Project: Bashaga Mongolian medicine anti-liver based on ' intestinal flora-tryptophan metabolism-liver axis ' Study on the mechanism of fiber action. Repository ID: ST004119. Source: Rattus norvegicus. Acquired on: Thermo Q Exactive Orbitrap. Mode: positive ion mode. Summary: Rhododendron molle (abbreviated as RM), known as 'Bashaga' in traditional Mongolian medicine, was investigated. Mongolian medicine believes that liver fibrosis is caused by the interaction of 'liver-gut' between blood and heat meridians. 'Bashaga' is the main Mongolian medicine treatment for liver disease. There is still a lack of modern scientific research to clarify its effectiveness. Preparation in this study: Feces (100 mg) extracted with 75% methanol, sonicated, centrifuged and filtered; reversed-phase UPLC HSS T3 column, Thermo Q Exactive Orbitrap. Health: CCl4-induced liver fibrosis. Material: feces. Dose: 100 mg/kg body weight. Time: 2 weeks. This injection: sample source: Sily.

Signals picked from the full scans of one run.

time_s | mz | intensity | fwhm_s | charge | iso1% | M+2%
675 | 637.4275 | 6.2e5 | 11 | - | - | -
675 | 331.2628 | 4.6e5 | 13 | - | - | -
675 | 414.3034 | 3.2e5 | 11 | - | - | -
675 | 675.4793 | 3.0e5 | 15 | - | - | -
675 | 400.3289 | 2.8e5 | 24 | - | - | -
677 | 632.4727 | 2.0e6 | 21 | 1 | 40 | -
677 | 421.3097 | 1.9e6 | 9 | - | - | -
677 | 443.3882 | 9.4e5 | 9 | - | - | -
677 | 435.8096 | 9.3e5 | 11 | 2 | 56 | -
677 | 438.2871 | 4.4e5 | 9 | - | - | -
677 | 205.1223 | 3.5e5 | 9 | - | - | -
677 | 777.5741 | 2.6e5 | 17 | - | - | -
679 | 425.3775 | 1.2e6 | 9 | - | - | -
679 | 588.4469 | 1.1e6 | 21 | 1 | 53 | -
679 | 415.3567 | 9.1e5 | 9 | - | - | -
679 | 544.4204 | 7.9e5 | 13 | - | - | -
679 | 508.3993 | 6.9e5 | 6 | - | - | -
679 | 363.1826 | 4.3e5 | 6 | - | - | -
679 | 593.4018 | 3.8e5 | 24 | - | - | -
679 | 584.4211 | 3.5e5 | 21 | - | - | -
681 | 765.5276 | 1.3e6 | 9 | 1 | 40 | -
681 | 165.0911 | 1.1e6 | 19 | - | - | -
681 | 357.2784 | 8.7e5 | 11 | - | - | -
681 | 307.2630 | 7.9e5 | 19 | - | - | -
681 | 513.3551 | 6.6e5 | 11 | - | - | -
681 | 549.3758 | 5.9e5 | 26 | 1 | 34 | -
681 | 169.1223 | 3.9e5 | 13 | - | - | -
681 | 500.3946 | 3.8e5 | 19 | - | - | -
681 | 593.5298 | 2.9e5 | 21 | - | - | -
684 | 401.3414 | 2.0e6 | 15 | 1 | 24 | -
684 | 404.3152 | 1.1e6 | 13 | - | - | -
684 | 447.3830 | 3.4e5 | 19 | - | - | -
684 | 587.3832 | 2.8e5 | 60 | - | - | -
684 | 505.3497 | 2.6e5 | 19 | - | - | -
684 | 612.3220 | 2.5e5 | 36 | - | - | -
684 | 200.2066 | 2.2e5 | 32 | - | - | -
684 | 417.2969 | 2.0e5 | 19 | - | - | -
686 | 273.2574 | 2.8e6 | 9 | - | - | -
686 | 253.2524 | 2.3e6 | 6 | - | - | -
686 | 263.2368 | 2.0e6 | 9 | - | - | -
686 | 200.2275 | 1.8e6 | 62 | - | - | -
686 | 721.5026 | 1.6e6 | 9 | - | - | -
686 | 364.3206 | 1.1e6 | 9 | - | - | -
686 | 330.2999 | 9.6e5 | 13 | - | - | -
686 | 245.2258 | 9.2e5 | 6 | - | - | -
686 | 130.1538 | 9.1e5 | 26 | - | - | -
686 | 383.3310 | 8.3e5 | 19 | - | - | -
686 | 112.5198 | 6.0e5 | 9 | - | - | -
686 | 296.2949 | 5.7e5 | 21 | - | - | -
686 | 200.2560 | 3.0e5 | 49 | - | - | -
686 | 611.4270 | 2.2e5 | 28 | - | - | -
686 | 279.1589 | 2.1e5 | 21 | - | - | -
686 | 514.3220 | 1.9e5 | 41 | - | - | -
686 | 774.4106 | 1.9e5 | 13 | - | - | -
688 | 369.3515 | 2.1e6 | 15 | 1 | 35 | -
688 | 453.3337 | 1.9e6 | 26 | - | - | -
688 | 677.4779 | 1.6e6 | 9 | - | - | -
688 | 382.3312 | 1.6e6 | 9 | - | - | -
688 | 633.4537 | 1.5e6 | 6 | - | - | -
688 | 291.2680 | 1.3e6 | 6 | - | - | -
688 | 457.3655 | 1.0e6 | 9 | - | - | -
688 | 277.2163 | 6.1e5 | 9 | - | - | -
688 | 367.3359 | 5.9e5 | 19 | - | - | -
688 | 341.2676 | 3.9e5 | 15 | - | - | -
688 | 383.3671 | 3.8e5 | 19 | - | - | -
688 | 382.2436 | 3.2e5 | 17 | - | - | -
688 | 565.2728 | 3.1e5 | 51 | - | - | -
688 | 556.3110 | 3.1e5 | 30 | - | - | -
688 | 517.3704 | 3.0e5 | 15 | - | - | -
688 | 417.2443 | 2.7e5 | 36 | - | - | -
688 | 132.1020 | 2.3e5 | 36 | - | - | -
690 | 124.0871 | 2.7e6 | 90 | - | - | -
690 | 102.0918 | 2.6e6 | 82 | - | - | -
690 | 441.3726 | 1.8e6 | 19 | 1 | 34 | -
690 | 423.3620 | 1.6e6 | 17 | - | - | -
690 | 431.3519 | 1.5e6 | 28 | 1 | 36 | -
690 | 395.3671 | 4.4e5 | 15 | - | - | -
690 | 504.4413 | 2.8e5 | 11 | - | - | -
690 | 425.3043 | 2.2e5 | 13 | - | - | -
692 | 589.4278 | 9.3e5 | 11 | 1 | 35 | -
692 | 476.4099 | 8.8e5 | 11 | - | - | -
692 | 314.2513 | 2.3e5 | 15 | - | - | -
694 | 445.3312 | 2.5e6 | 9 | - | - | -
694 | 483.3081 | 2.2e6 | 9 | - | - | -
694 | 371.1011 | 1.7e6 | 6 | - | - | -
694 | 545.4021 | 1.1e6 | 9 | - | - | -
694 | 661.4066 | 1.0e6 | 11 | 1 | 33 | -
694 | 429.3363 | 9.2e5 | 15 | - | - | -
694 | 461.3248 | 4.6e5 | 26 | - | - | -
694 | 427.3193 | 4.2e5 | 13 | - | - | -
694 | 497.3233 | 3.7e5 | 32 | - | - | -
694 | 475.3412 | 2.8e5 | 30 | - | - | -
694 | 621.4143 | 2.5e5 | 6 | - | - | -
696 | 284.2946 | 2.7e6 | 9 | - | - | -
696 | 496.4206 | 1.9e6 | 11 | 1 | 39 | -
696 | 645.4690 | 1.5e6 | 32 | 1 | 42 | -
696 | 452.3944 | 1.2e6 | 6 | - | - | -
696 | 554.1760 | 1.1e6 | 9 | - | - | -
696 | 457.3497 | 1.1e6 | 13 | 1 | 20 | -
696 | 501.3756 | 1.1e6 | 9 | - | - | -
696 | 315.2682 | 9.0e5 | 8 | - | - | -
696 | 369.2973 | 7.6e5 | 11 | - | - | -
696 | 413.3238 | 6.4e5 | 11 | - | - | -
696 | 257.2261 | 6.2e5 | 11 | - | - | -
696 | 485.3244 | 5.6e5 | 13 | - | - | -
696 | 408.3683 | 5.3e5 | 13 | - | - | -
696 | 109.1016 | 5.3e5 | 11 | - | - | -
696 | 133.1013 | 5.0e5 | 13 | - | - | -
696 | 243.2110 | 4.4e5 | 13 | - | - | -
696 | 457.3299 | 4.4e5 | 23 | - | - | -
696 | 205.1951 | 4.3e5 | 15 | - | - | -
696 | 121.1014 | 2.9e5 | 17 | - | - | -
696 | 417.3360 | 2.7e5 | 13 | - | - | -
696 | 161.1325 | 2.6e5 | 13 | - | - | -
696 | 467.3132 | 2.5e5 | 9 | - | - | -
696 | 631.4532 | 2.4e5 | 13 | - | - | -
696 | 491.3727 | 2.4e5 | 17 | - | - | -
699 | 217.1951 | 2.3e6 | 8 | - | - | -
699 | 189.1638 | 1.8e6 | 8 | - | - | -
699 | 400.3783 | 1.4e6 | 13 | - | - | -
699 | 203.1795 | 1.3e6 | 11 | - | - | -
699 | 177.1638 | 1.3e6 | 8 | - | - | -
699 | 193.1589 | 9.4e5 | 8 | - | - | -
699 | 421.3307 | 8.9e5 | 9 | - | - | -
699 | 175.1483 | 8.4e5 | 8 | - | - | -
699 | 191.1793 | 8.1e5 | 8 | - | - | -
699 | 229.1949 | 7.6e5 | 8 | - | - | -
699 | 233.1899 | 6.3e5 | 8 | - | - | -
699 | 215.1793 | 5.5e5 | 11 | - | - | -
699 | 231.2107 | 4.9e5 | 8 | - | - | -
699 | 391.3418 | 3.6e5 | 8 | - | - | -
699 | 495.3444 | 2.2e5 | 11 | - | - | -
701 | 613.4433 | 1.2e6 | 28 | 1 | 55 | -
703 | 165.0911 | 1.4e6 | 28 | - | - | -
703 | 430.3311 | 1.3e6 | 11 | 1 | 24 | -
703 | 130.1542 | 7.8e5 | 43 | - | - | -
703 | 395.2201 | 6.0e5 | 9 | - | - | -
703 | 415.3571 | 4.9e5 | 21 | - | - | -
703 | 411.3259 | 3.4e5 | 21 | - | - | -
703 | 644.4570 | 3.0e5 | 43 | - | - | -
703 | 678.5005 | 3.0e5 | 11 | - | - | -
703 | 399.2124 | 2.9e5 | 34 | - | - | -
703 | 382.1856 | 2.4e5 | 28 | - | - | -
703 | 625.4433 | 2.3e5 | 28 | - | - | -
703 | 421.1943 | 2.3e5 | 32 | - | - | -
705 | 362.3051 | 2.6e6 | 6 | - | - | -
705 | 399.3985 | 1.6e6 | 28 | 1 | 28 | -
705 | 647.4844 | 1.2e6 | 9 | 1 | 39 | -
705 | 576.4700 | 4.4e5 | 17 | - | - | -
705 | 270.2790 | 3.9e5 | 9 | - | - | -
705 | 333.2785 | 2.8e5 | 11 | - | - | -
705 | 387.1985 | 2.7e5 | 23 | - | - | -
705 | 228.1959 | 2.7e5 | 26 | - | - | -
705 | 641.4376 | 2.6e5 | 28 | - | - | -
705 | 270.3002 | 2.4e5 | 69 | - | - | -
705 | 345.2038 | 2.4e5 | 9 | - | - | -
705 | 360.8569 | 2.1e5 | 21 | - | - | -
705 | 556.4050 | 2.0e5 | 60 | - | - | -
705 | 777.5743 | 2.0e5 | 34 | - | - | -
707 | 354.3365 | 9.3e5 | 9 | - | - | -
707 | 457.2545 | 2.5e5 | 28 | - | - | -
707 | 287.2730 | 2.4e5 | 13 | - | - | -
707 | 584.4212 | 2.1e5 | 17 | - | - | -
709 | 378.3362 | 2.5e6 | 6 | 1 | 22 | -
709 | 384.3468 | 1.4e6 | 15 | 1 | 27 | -
709 | 543.2911 | 2.1e5 | 41 | - | - | -
711 | 425.3775 | 1.8e6 | 13 | 1 | 26 | -
711 | 419.3514 | 1.3e6 | 8 | - | - | -
711 | 443.3883 | 9.8e5 | 15 | - | - | -
711 | 460.4147 | 7.8e5 | 8 | - | - | -
711 | 556.5298 | 6.3e5 | 17 | 1 | 39 | -
711 | 467.3498 | 5.6e5 | 11 | - | - | -
711 | 422.3598 | 5.2e5 | 6 | - | - | -
711 | 381.3150 | 3.8e5 | 11 | - | - | -
711 | 324.2014 | 3.7e5 | 75 | - | - | -
711 | 526.5192 | 2.9e5 | 23 | - | - | -
711 | 542.3894 | 2.3e5 | 26 | - | - | -
711 | 315.1776 | 2.3e5 | 26 | - | - | -
711 | 437.3025 | 2.2e5 | 17 | - | - | -
711 | 695.4845 | 2.1e5 | 15 | - | - | -
713 | 245.1898 | 2.7e6 | 9 | - | - | -
713 | 340.2844 | 2.1e6 | 15 | - | - | -
713 | 313.2523 | 1.5e6 | 9 | - | - | -
713 | 219.1742 | 1.4e6 | 9 | - | - | -
713 | 452.3620 | 1.1e6 | 11 | 1 | 40 | -
713 | 391.3355 | 1.0e6 | 6 | - | - | -
713 | 259.2055 | 1.0e6 | 6 | - | - | -
713 | 175.1483 | 7.1e5 | 11 | - | - | -
713 | 527.3709 | 7.0e5 | 9 | - | - | -
713 | 371.2402 | 6.6e5 | 32 | - | - | -
713 | 589.3133 | 6.4e5 | 9 | - | - | -
713 | 578.5114 | 6.0e5 | 17 | - | - | -
713 | 215.1792 | 5.1e5 | 9 | - | - | -
713 | 357.2786 | 4.5e5 | 9 | - | - | -
713 | 643.4538 | 4.4e5 | 32 | - | - | -
713 | 445.2769 | 4.3e5 | 32 | - | - | -
713 | 451.3180 | 3.4e5 | 6 | 1 | 47 | -
713 | 640.5169 | 3.3e5 | 17 | - | - | -
713 | 661.4635 | 3.1e5 | 15 | - | - | -
713 | 639.5162 | 2.8e5 | 17 | - | - | -
